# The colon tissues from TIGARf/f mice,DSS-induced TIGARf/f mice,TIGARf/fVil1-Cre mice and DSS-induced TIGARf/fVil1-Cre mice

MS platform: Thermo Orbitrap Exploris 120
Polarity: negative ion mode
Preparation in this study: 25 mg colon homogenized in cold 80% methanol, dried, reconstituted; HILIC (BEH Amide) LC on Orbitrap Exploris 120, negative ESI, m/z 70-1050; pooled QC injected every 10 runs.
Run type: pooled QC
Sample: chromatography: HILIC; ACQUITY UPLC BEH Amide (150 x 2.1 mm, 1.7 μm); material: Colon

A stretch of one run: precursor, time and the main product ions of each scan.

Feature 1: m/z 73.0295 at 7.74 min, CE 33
73.0295 999
72.9932 222

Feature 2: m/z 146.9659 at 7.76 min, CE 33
61.9884 999
146.9660 134

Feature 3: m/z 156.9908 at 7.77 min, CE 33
59.0138 999
112.9227 217
156.9910 22
74.0769 20

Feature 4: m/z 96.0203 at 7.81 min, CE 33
96.0204 999
73.4231 15
81.1451 12
56.4074 11
72.8069 11

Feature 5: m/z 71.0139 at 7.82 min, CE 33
71.0139 999
62.5217 104

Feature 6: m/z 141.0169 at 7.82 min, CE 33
59.0138 999
141.0169 96

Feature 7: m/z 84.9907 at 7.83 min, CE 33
84.9907 999
57.9935 72
62.0793 21

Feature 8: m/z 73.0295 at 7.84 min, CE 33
73.0295 999
72.9932 219

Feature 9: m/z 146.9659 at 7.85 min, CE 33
61.9884 999
146.9660 128

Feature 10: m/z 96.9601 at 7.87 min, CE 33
96.9601 999
78.9590 83
79.9572 20
78.9648 12

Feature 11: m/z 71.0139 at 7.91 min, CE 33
71.0138 999
58.8433 80

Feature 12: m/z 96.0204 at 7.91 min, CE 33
96.0204 999
79.9576 18
77.9698 14

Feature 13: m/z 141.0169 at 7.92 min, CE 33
59.0139 999
141.0171 82

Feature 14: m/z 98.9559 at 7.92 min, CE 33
98.9561 999
59.0138 37
81.9534 17

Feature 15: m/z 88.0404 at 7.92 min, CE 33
88.0406 999
52.8680 54

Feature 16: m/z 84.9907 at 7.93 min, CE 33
84.9908 999
57.9935 72
79.0653 18

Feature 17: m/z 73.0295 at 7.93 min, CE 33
73.0295 999
72.9931 250

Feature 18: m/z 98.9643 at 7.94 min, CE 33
59.0139 999
98.9646 797
71.0142 107
71.8938 103
63.9481 95

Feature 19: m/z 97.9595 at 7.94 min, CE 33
97.9587 999
87.7373 137

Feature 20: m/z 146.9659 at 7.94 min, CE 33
61.9884 999
146.9661 129

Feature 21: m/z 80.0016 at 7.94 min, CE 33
80.0015 999
60.9475 22

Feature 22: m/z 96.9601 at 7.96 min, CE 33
96.9602 999
78.9591 59
79.9574 18
76.9703 6

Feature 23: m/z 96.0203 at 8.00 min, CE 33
96.0204 999

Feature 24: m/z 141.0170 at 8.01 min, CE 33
59.0139 999
141.0171 86

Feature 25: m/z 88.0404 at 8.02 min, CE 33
88.0405 999
61.9487 57

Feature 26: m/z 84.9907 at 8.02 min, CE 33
84.9907 999
57.9933 114

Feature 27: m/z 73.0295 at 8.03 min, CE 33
73.0295 999
72.9931 228

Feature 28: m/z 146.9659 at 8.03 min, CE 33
61.9883 999
146.9659 133

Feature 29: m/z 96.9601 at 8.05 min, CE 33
78.9591 999
96.9605 334

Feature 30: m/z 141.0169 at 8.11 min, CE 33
59.0138 999
141.0170 95
